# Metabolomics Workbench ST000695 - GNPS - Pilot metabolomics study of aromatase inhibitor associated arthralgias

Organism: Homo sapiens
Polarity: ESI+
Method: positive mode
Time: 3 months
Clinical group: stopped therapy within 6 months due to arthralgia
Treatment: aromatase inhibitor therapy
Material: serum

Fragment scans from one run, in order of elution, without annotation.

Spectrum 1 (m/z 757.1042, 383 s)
Peak m/z;RelativeIntensity %
185.0726;6
184.0734;100

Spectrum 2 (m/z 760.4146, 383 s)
Peak m/z;RelativeIntensity %
758.1272;6
186.0781;17
185.0765;44
184.0731;100
125.0000;5

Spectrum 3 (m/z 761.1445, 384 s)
Peak m/z;RelativeIntensity %
186.0771;12
185.0762;29
184.0733;100
124.9995;4

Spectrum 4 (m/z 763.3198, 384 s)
Peak m/z;RelativeIntensity %
188.0869;11
187.0813;13
186.0773;43
185.0754;56
184.0717;100
124.9998;12
86.0971;7

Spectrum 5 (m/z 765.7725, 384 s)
Peak m/z;RelativeIntensity %
624.5062;100
623.5058;8
580.5417;14
579.5323;18
184.0725;5

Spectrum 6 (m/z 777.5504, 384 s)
Peak m/z;RelativeIntensity %
777.5454;100
760.6111;2
759.5872;2
758.6066;2
758.5629;8
737.4438;4
649.4194;5
637.4237;2
605.5504;1
575.5057;3
502.3314;12
490.3014;2
478.3283;8
184.0731;5

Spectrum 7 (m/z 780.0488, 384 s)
Peak m/z;RelativeIntensity %
760.5732;44
759.5720;100
758.5679;76
185.0762;7
184.0733;65

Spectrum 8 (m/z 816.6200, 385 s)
Peak m/z;RelativeIntensity %
816.6211;16
758.5701;100
184.0731;12

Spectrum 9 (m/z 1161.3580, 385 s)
Peak m/z;RelativeIntensity %
806.5707;12
806.5453;7
805.5595;4
804.5471;6
783.5731;6
782.5645;82
781.5538;7
780.5526;11
759.5721;12
758.5638;100
184.0737;10

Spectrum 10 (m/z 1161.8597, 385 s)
Peak m/z;RelativeIntensity %
1161.8440;6
808.5964;5
808.5703;4
807.5814;11
806.5667;18
805.5518;4
804.5608;3
783.5700;38
782.5671;78
781.5499;5
780.5480;6
759.5723;39
758.5679;100
184.0731;12

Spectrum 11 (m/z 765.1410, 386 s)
Peak m/z;RelativeIntensity %
758.5652;7
754.5746;8
624.5085;48
623.5054;100
580.5359;13
579.5380;24
184.0728;16

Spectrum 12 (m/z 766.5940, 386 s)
Peak m/z;RelativeIntensity %
758.5673;100
625.5139;12
184.0737;31

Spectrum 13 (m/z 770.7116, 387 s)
Peak m/z;RelativeIntensity %
760.5726;17
759.5716;32
758.5672;49
722.4799;5
721.4793;4
598.4829;4
581.5407;45
580.5355;9
579.5314;7
184.0730;100

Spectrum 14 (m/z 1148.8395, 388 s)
Peak m/z;RelativeIntensity %
1148.8414;39
782.5654;17
781.5533;36
780.5479;81
759.5729;32
758.5670;100
721.4774;7
597.4818;3
184.0737;9

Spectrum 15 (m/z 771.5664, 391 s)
Peak m/z;RelativeIntensity %
771.5696;100
769.0734;1
761.5744;1
760.5755;1
759.5703;3
758.5685;30
185.0768;2
184.0730;29

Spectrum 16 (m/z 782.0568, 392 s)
Peak m/z;RelativeIntensity %
780.5494;4
761.5797;9
760.5739;14
759.5742;14
758.5689;8
722.4807;5
598.4862;4
184.0733;100

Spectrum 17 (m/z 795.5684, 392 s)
Peak m/z;RelativeIntensity %
795.5769;80
788.5935;4
787.5945;8
785.5864;5
784.5836;38
783.5648;4
782.5645;8
780.5507;6
778.5573;9
760.5723;4
747.5018;5
623.4972;4
579.5345;100
184.0728;24

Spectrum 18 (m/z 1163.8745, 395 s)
Peak m/z;RelativeIntensity %
785.5870;51
784.5845;100
760.5766;4
759.5678;31
758.5662;54
184.0731;10

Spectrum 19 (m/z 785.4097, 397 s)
Peak m/z;RelativeIntensity %
783.0659;10
185.0760;32
184.0729;100
124.9998;6

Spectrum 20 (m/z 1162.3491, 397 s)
Peak m/z;RelativeIntensity %
1162.3616;17
808.5720;28
786.5870;10
785.5899;24
784.5797;56
782.5707;37
780.5502;9
759.5719;26
758.5671;100
747.5652;10
746.5715;11
732.6082;19
731.6014;29
184.0721;19

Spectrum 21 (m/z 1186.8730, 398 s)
Peak m/z;RelativeIntensity %
809.5883;23
808.5881;50
807.5740;12
806.5662;36
797.5845;15
796.5897;29
785.5856;42
784.5854;100
782.5615;14
772.5848;25
759.5791;26
758.5688;68
746.5734;14
184.0738;17

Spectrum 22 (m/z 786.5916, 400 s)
Peak m/z;RelativeIntensity %
786.5887;100
784.0609;2
186.0777;5
185.0764;12
184.0731;28

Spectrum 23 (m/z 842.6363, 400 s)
Peak m/z;RelativeIntensity %
842.6376;15
784.5853;100
184.0734;10

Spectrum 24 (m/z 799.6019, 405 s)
Peak m/z;RelativeIntensity %
799.5977;100
797.5858;10
796.5862;11
785.5887;8
784.5878;11
783.5694;1
773.5903;8
772.5873;9
758.5684;1
186.0771;2
185.0765;3
184.0733;20

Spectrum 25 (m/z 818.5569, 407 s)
Peak m/z;RelativeIntensity %
760.5835;100
184.0733;52

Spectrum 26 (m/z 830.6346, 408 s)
Peak m/z;RelativeIntensity %
830.6269;28
772.5833;100
771.4930;4
184.0726;13

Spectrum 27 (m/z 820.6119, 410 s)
Peak m/z;RelativeIntensity %
820.6100;100
762.5903;67
761.5864;9
185.0770;4
184.0734;20

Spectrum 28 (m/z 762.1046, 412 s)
Peak m/z;RelativeIntensity %
759.1396;4
185.0765;24
184.0731;100
125.0002;5

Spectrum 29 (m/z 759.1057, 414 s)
Peak m/z;RelativeIntensity %
185.0754;6
184.0733;100

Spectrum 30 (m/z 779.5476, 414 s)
Peak m/z;RelativeIntensity %
772.5471;14
761.5935;38
760.5884;100
739.4805;15
720.5245;36
651.4332;23
638.5534;11
607.5718;14
596.5435;14
596.5190;9
577.5211;23
504.3430;53
478.3247;48
184.0725;51

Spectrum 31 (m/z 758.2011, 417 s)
Peak m/z;RelativeIntensity %
184.0735;100

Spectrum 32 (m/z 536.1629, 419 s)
Peak m/z;RelativeIntensity %
536.1691;100
519.1386;29
503.1044;33
415.0362;23
344.9722;3
341.0172;8
326.9665;12
299.0614;15
297.0812;3
281.0506;81
221.0854;6
207.0374;4
149.0461;6
147.0657;11

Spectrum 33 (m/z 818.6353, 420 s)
Peak m/z;RelativeIntensity %
810.5961;22
760.5828;100
184.0725;38

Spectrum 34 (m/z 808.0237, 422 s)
Peak m/z;RelativeIntensity %
788.6028;28
787.6021;100
786.5989;84
185.0757;4
184.0731;49

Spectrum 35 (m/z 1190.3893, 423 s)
Peak m/z;RelativeIntensity %
1190.3834;42
811.6014;4
810.5999;18
809.5767;6
808.5815;94
788.6130;5
787.6028;19
786.6003;100
784.5802;3
774.5994;8
760.5799;9
749.5042;6
625.5051;5
184.0727;9

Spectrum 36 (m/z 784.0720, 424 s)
Peak m/z;RelativeIntensity %
184.0733;100

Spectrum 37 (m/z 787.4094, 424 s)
Peak m/z;RelativeIntensity %
785.0770;10
185.0758;30
184.0728;100
125.0000;7
86.0976;4

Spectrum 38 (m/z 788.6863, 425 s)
Peak m/z;RelativeIntensity %
786.0750;12
186.0774;24
185.0756;54
184.0726;100
124.9996;4

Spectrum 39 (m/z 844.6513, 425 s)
Peak m/z;RelativeIntensity %
844.6523;16
786.5998;100
184.0733;11

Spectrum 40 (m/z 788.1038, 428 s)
Peak m/z;RelativeIntensity %
785.0728;4
185.0759;21
184.0727;100
124.9997;5

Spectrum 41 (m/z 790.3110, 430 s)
Peak m/z;RelativeIntensity %
788.6050;20
787.6031;39
786.6006;29
776.6091;22
775.6033;36
774.6050;20
771.6316;4
187.0798;5
186.0774;28
185.0762;33
184.0732;100

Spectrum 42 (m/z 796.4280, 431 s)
Peak m/z;RelativeIntensity %
789.6094;6
788.6055;60
787.6043;100
786.5999;59
655.5594;4
185.0759;6
184.0734;67

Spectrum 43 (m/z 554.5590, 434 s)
Peak m/z;RelativeIntensity %
536.5326;100
518.5208;9
506.5233;3
284.2846;3
283.2833;4
266.2758;18
265.2719;37
264.2679;22
253.2711;3

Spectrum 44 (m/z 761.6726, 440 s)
Peak m/z;RelativeIntensity %
759.1873;3
743.6295;4
186.0771;8
185.0760;29
184.0731;100

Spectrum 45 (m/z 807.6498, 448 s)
Peak m/z;RelativeIntensity %
786.6038;3
785.6484;5
748.5590;100
624.5671;61
184.0735;17

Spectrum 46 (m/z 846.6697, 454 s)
Peak m/z;RelativeIntensity %
846.6623;21
788.6158;100
184.0737;11

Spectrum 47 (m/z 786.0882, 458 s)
Peak m/z;RelativeIntensity %
767.6404;3
184.0737;100

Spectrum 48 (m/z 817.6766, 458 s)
Peak m/z;RelativeIntensity %
759.5731;100
758.5665;7
185.0770;7
184.0734;42

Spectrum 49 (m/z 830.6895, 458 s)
Peak m/z;RelativeIntensity %
772.6196;100
184.0732;18

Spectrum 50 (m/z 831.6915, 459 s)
Peak m/z;RelativeIntensity %
831.6951;100
773.6492;60
184.0738;27

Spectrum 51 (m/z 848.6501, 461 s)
Peak m/z;RelativeIntensity %
848.6538;100
790.6184;22
789.6180;3
184.0738;13

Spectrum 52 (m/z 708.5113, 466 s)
Peak m/z;RelativeIntensity %
708.5063;100
667.2356;15
663.4485;53
651.2051;3
607.3892;29
551.3260;20
495.2597;16
439.2138;2
439.1986;3

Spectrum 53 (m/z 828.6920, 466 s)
Peak m/z;RelativeIntensity %
821.6465;7
810.6752;37
770.5996;68
769.5249;8
769.4849;11
768.5645;4
768.5126;15
666.6401;100
648.6250;59
645.5757;5
630.6108;10
300.2900;6
185.0788;4
184.0728;33

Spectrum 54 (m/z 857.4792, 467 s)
Peak m/z;RelativeIntensity %
857.4803;63
799.6638;100
195.0353;28
184.0738;17

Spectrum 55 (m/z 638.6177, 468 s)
Peak m/z;RelativeIntensity %
621.5382;14
603.5255;100
602.5218;4
341.2965;10
340.2924;14
339.2843;15
338.2769;12
337.2738;6
311.2946;3

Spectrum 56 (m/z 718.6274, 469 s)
Peak m/z;RelativeIntensity %
718.6340;100
701.5159;2
658.4814;2
577.5367;2
524.3709;2
375.2178;4
369.3591;1
319.1954;3
257.1597;1
185.0793;2
184.0734;30
125.0043;2
100.1131;30
55.0542;1

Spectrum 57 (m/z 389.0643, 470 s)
Peak m/z;RelativeIntensity %
389.0657;8
371.0549;21
195.0363;100
134.9784;4
116.9685;25

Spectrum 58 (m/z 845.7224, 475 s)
Peak m/z;RelativeIntensity %
845.7164;15
787.6657;100
184.0733;16

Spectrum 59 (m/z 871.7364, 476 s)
Peak m/z;RelativeIntensity %
871.7287;14
813.6816;100
184.0729;15

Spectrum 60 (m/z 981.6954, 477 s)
Peak m/z;RelativeIntensity %
981.6901;24
787.6649;100
184.0727;13

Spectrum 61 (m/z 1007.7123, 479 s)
Peak m/z;RelativeIntensity %
1007.7128;22
813.6847;100
184.0735;11

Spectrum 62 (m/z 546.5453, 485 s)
Peak m/z;RelativeIntensity %
546.5440;100
347.3177;9
333.3016;9
227.1727;4
222.8920;3
222.7866;3
151.0971;53
133.0842;6
89.0612;9

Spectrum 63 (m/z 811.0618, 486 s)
Peak m/z;RelativeIntensity %
792.6669;100
751.5806;49
648.6283;6
630.6160;47
627.5851;32
626.5883;3
612.6075;15
600.6130;3
264.2684;8
262.2520;17
184.0725;14

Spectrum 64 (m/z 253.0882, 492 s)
Peak m/z;RelativeIntensity %
253.0916;8
195.0363;100
134.9791;5
116.9679;58
59.0630;39

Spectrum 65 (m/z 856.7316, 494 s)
Peak m/z;RelativeIntensity %
838.7102;27
824.6483;48
823.6576;54
798.6334;70
797.6301;27
791.5672;100
791.5414;20
773.5766;30
761.4846;39
694.6861;44
673.5187;18
662.6128;18
264.2738;19
184.0764;37

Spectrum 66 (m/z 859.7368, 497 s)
Peak m/z;RelativeIntensity %
859.7309;16
801.6835;100
184.0733;16

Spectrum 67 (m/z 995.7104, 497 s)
Peak m/z;RelativeIntensity %
995.7118;25
801.6816;100
184.0730;12

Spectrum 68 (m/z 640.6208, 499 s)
Peak m/z;RelativeIntensity %
640.6201;100
623.5499;5
622.6063;32
605.5396;30
604.6082;2
604.5892;4
342.3110;2
341.3043;5
340.2937;8
339.3045;3
339.2871;5
300.2845;3
282.2829;3
264.2712;2

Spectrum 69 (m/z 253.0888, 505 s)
Peak m/z;RelativeIntensity %
253.0895;11
195.0364;100
134.9785;5
116.9683;58
59.0632;41

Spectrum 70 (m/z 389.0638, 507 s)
Peak m/z;RelativeIntensity %
389.0649;7
371.0531;22
195.0360;100
134.9787;3
116.9681;24

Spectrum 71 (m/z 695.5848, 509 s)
Peak m/z;RelativeIntensity %
654.3208;100
653.3206;12
650.6331;9
580.5383;41
580.5147;14
265.2762;4
264.2635;4
59.0625;29

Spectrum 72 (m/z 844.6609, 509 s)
Peak m/z;RelativeIntensity %
844.6550;55
786.5980;100
195.0355;5
184.0731;11

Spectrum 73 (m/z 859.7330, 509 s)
Peak m/z;RelativeIntensity %
859.7228;25
801.6814;100
184.0734;15

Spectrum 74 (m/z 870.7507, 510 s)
Peak m/z;RelativeIntensity %
870.7433;100
838.6732;3
837.6923;2
812.6215;38
811.5410;1
794.6920;7
794.6692;1
751.5838;1
676.6151;3
632.6441;3
632.6253;2
264.2671;1
184.0740;6
59.0624;2

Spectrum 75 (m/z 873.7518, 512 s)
Peak m/z;RelativeIntensity %
873.7520;15
815.6981;100
184.0728;13

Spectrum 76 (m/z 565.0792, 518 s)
Peak m/z;RelativeIntensity %
565.0807;10
371.0552;100
329.0065;12
310.9961;5
268.9533;3
195.0359;26

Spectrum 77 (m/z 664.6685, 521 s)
Peak m/z;RelativeIntensity %
664.6724;100
647.6608;8
647.5433;14
647.4454;4
646.6381;69
645.6385;7
644.6115;8
629.5474;15
606.6047;4
552.3484;9
298.2991;5
279.2895;14
278.2830;14
59.0629;9

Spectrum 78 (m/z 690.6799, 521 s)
Peak m/z;RelativeIntensity %
690.6899;100
393.3341;9
337.2747;5
59.0639;19

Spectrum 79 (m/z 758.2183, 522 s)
Peak m/z;RelativeIntensity %
758.2224;100
503.1045;13
475.0112;1
429.0853;9
415.0406;6
359.0327;2
355.0649;5
341.0159;8
324.9776;1
299.0649;4
281.0498;13
239.0983;1
221.0829;3
184.0732;12

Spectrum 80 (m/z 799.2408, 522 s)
Peak m/z;RelativeIntensity %
799.2450;100
782.6094;2
782.5562;7
781.0724;4
778.5796;2
605.0854;12
605.0634;7
587.0635;8
411.0443;63
217.0182;28
184.0740;9
59.0623;7

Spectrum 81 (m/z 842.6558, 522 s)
Peak m/z;RelativeIntensity %
784.5853;13
782.5648;3
630.6018;4
195.0359;100
185.0760;4
184.0735;40
116.9694;4

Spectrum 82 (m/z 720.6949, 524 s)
Peak m/z;RelativeIntensity %
720.6915;100
644.6253;4
579.5248;11
369.3621;1
369.3423;1
184.0760;3
59.0640;10

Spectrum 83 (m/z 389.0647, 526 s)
Peak m/z;RelativeIntensity %
389.0632;7
371.0539;18
195.0356;100
134.9771;4
116.9679;25

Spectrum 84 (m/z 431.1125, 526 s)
Peak m/z;RelativeIntensity %
431.1100;6
237.0828;100
195.0356;66
134.9847;6
116.9684;18

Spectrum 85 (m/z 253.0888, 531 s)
Peak m/z;RelativeIntensity %
253.0890;13
195.0358;100
134.9790;5
116.9679;72
88.9368;3
59.0629;46

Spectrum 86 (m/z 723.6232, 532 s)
Peak m/z;RelativeIntensity %
723.6271;100
706.4975;45
688.4899;4
682.3492;2
663.4781;1
618.6265;7
606.6152;2
580.3493;3
370.3590;4
369.3549;5
59.0623;13

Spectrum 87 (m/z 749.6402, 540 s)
Peak m/z;RelativeIntensity %
650.6432;36
632.6318;100
614.6223;9
602.6235;3
282.2778;4
264.2669;24
59.0629;3

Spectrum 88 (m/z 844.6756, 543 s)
Peak m/z;RelativeIntensity %
844.6734;100
786.5983;18
632.6339;3
195.0359;58
184.0732;8
116.9678;3

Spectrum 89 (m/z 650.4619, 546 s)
Peak m/z;RelativeIntensity %
650.4678;20
632.6324;100
614.6226;9
282.2794;6
264.2684;37
252.2686;3

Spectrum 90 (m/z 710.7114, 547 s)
Peak m/z;RelativeIntensity %
710.7120;100
692.6349;1
669.2225;1
665.6646;5
652.6560;2
647.6538;14
646.6451;1
634.6498;2
629.6572;1
629.6279;1
279.2875;2
278.2847;2
264.2702;1
59.0627;13

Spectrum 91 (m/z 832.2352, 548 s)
Peak m/z;RelativeIntensity %
832.2412;100
773.5254;2
600.5117;2
503.1102;5
429.0893;5
415.0359;3
355.0713;21
341.0161;2
295.1001;2
281.0512;8
267.0056;1
221.0806;3
185.0772;2
184.0732;6
